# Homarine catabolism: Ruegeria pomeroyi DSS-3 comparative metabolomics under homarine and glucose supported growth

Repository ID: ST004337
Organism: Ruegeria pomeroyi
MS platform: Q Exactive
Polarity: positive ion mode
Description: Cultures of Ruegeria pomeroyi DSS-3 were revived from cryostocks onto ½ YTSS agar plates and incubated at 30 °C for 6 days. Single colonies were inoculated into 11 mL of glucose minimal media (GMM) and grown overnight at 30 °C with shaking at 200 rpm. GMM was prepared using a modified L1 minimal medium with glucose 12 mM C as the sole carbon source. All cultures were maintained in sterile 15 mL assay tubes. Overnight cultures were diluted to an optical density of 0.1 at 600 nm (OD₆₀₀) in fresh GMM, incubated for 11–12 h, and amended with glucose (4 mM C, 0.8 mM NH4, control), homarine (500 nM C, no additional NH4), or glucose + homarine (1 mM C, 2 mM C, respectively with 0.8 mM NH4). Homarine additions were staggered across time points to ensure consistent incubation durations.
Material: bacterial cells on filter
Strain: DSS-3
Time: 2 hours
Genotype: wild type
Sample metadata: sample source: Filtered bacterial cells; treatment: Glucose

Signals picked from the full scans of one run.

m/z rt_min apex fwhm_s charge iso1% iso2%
150.0664 23.41 1.5e4 8 - - -
230.0647 23.41 1.5e4 18 - - -
197.0167 23.43 5.4e4 111 - - -
190.0500 23.43 1.8e4 13 - - -
245.0198 23.43 1.8e4 49 - - -
160.0229 23.43 1.6e4 25 - - -
101.0281 23.43 1.5e4 11 - - -
185.0577 23.45 2.4e4 50 - - -
187.0564 23.45 1.9e4 7 - - -
281.9706 23.45 1.8e4 10 - - -
221.0171 23.46 4.2e4 78 - - -
259.0085 23.46 4.2e4 101 - - -
210.0726 23.46 1.9e4 30 - - -
127.0755 23.48 1.5e4 58 - - -
125.0199 23.49 2.8e4 77 - - -
437.9254 23.49 2.2e4 41 - - -
185.9407 23.49 1.6e4 18 - - -
116.0022 23.51 1.5e5 40 - - -
102.0918 23.51 7.6e4 32 - - -
60.0674 23.51 2.6e4 8 - - -
186.1490 23.51 1.8e4 45 - - -
172.1163 23.51 1.7e4 8 - - -
218.9843 23.53 2.0e4 64 - - -
259.0208 23.53 1.9e4 52 - - -
327.9437 23.54 1.5e4 25 - - -
99.0558 23.56 1.4e5 34 - - -
92.0375 23.56 3.3e4 19 - - -
61.0505 23.56 1.8e4 13 - - -
280.9560 23.56 1.5e4 14 - - -
181.9390 23.57 4.8e4 30 - - -
222.9527 23.57 1.9e4 32 - - -
128.1072 23.57 1.9e4 39 - - -
227.2283 23.57 1.8e4 28 - - -
171.9595 23.59 4.2e4 85 - - -
199.9496 23.59 2.5e4 33 - - -
304.2482 23.59 2.2e4 29 - - -
145.0189 23.59 1.8e4 21 - - -
274.9856 23.59 1.5e4 8 - - -
140.0819 23.60 1.7e5 15 - - -
496.9173 23.60 2.0e4 10 - - -
187.9781 23.60 1.5e4 8 - - -
101.0282 23.60 1.5e4 7 - - -
154.0444 23.62 1.7e4 12 - - -
105.0744 23.62 1.6e4 17 - - -
123.0919 23.62 1.5e4 4 - - -
172.0717 23.64 1.6e4 8 - - -
145.0972 23.64 1.5e4 11 - - -
216.0951 23.65 2.6e4 8 - - -
163.0295 23.67 1.7e4 84 - - -
155.0815 23.67 1.5e4 10 - - -
198.0012 23.68 4.9e4 123 - - -
144.0656 23.68 1.9e4 10 - - -
184.0293 23.68 1.8e4 15 - - -
221.9870 23.68 1.6e4 5 - - -
82.0270 23.68 1.6e4 22 - - -
101.0281 23.70 2.2e4 6 - - -
345.9418 23.70 1.8e4 15 - - -
94.5459 23.71 6.9e4 28 - - -
127.0504 23.71 2.4e4 25 - - -
219.9835 23.71 1.6e4 14 - - -
233.9677 23.73 1.8e4 21 - - -
191.1278 23.73 1.7e4 27 - - -
259.1475 23.73 1.6e4 19 - - -
245.0200 23.73 1.6e4 4 - - -
283.9540 23.74 2.0e4 9 - - -
61.0500 23.76 1.8e4 14 - - -
225.2075 23.76 1.8e4 15 - - -
256.1656 23.76 1.5e4 10 - - -
127.0754 23.78 2.2e4 14 - - -
165.0306 23.79 2.0e4 7 - - -
179.0540 23.79 1.9e4 4 - - -
83.5365 23.79 1.9e4 7 - - -
223.0209 23.79 1.7e4 6 - - -
201.0890 23.79 1.7e4 15 - - -
82.0658 23.79 1.6e4 5 - - -
84.0120 23.81 6.7e4 58 - - -
131.0816 23.81 4.1e4 24 - - -
174.1126 23.81 2.2e4 29 - - -
239.0276 23.81 1.7e4 15 - - -
193.1337 23.81 1.6e4 7 - - -
119.0399 23.82 1.6e5 125 - - -
112.0873 23.84 8.9e4 27 - - -
114.9557 23.84 2.0e4 22 - - -
199.0535 23.84 1.6e4 6 - - -
139.0979 23.85 5.2e4 16 - - -
196.0170 23.85 1.9e4 24 - - -
115.0757 23.85 1.5e4 39 - - -
175.9901 23.85 1.5e4 5 - - -
114.1028 23.87 1.5e4 9 - - -
216.0953 23.89 2.6e4 12 - - -
271.0081 23.90 2.3e4 83 - - -
227.2297 23.90 1.9e4 8 - - -
108.0579 23.90 1.7e4 23 - - -
164.1364 23.90 1.5e4 7 - - -
94.5474 23.92 4.3e4 9 - - -
60.0674 23.92 3.0e4 48 - - -
127.0752 23.92 2.0e4 15 - - -
188.1284 23.92 1.8e4 23 - - -
160.0229 23.93 2.3e4 34 - - -
101.0281 23.93 2.3e4 13 - - -
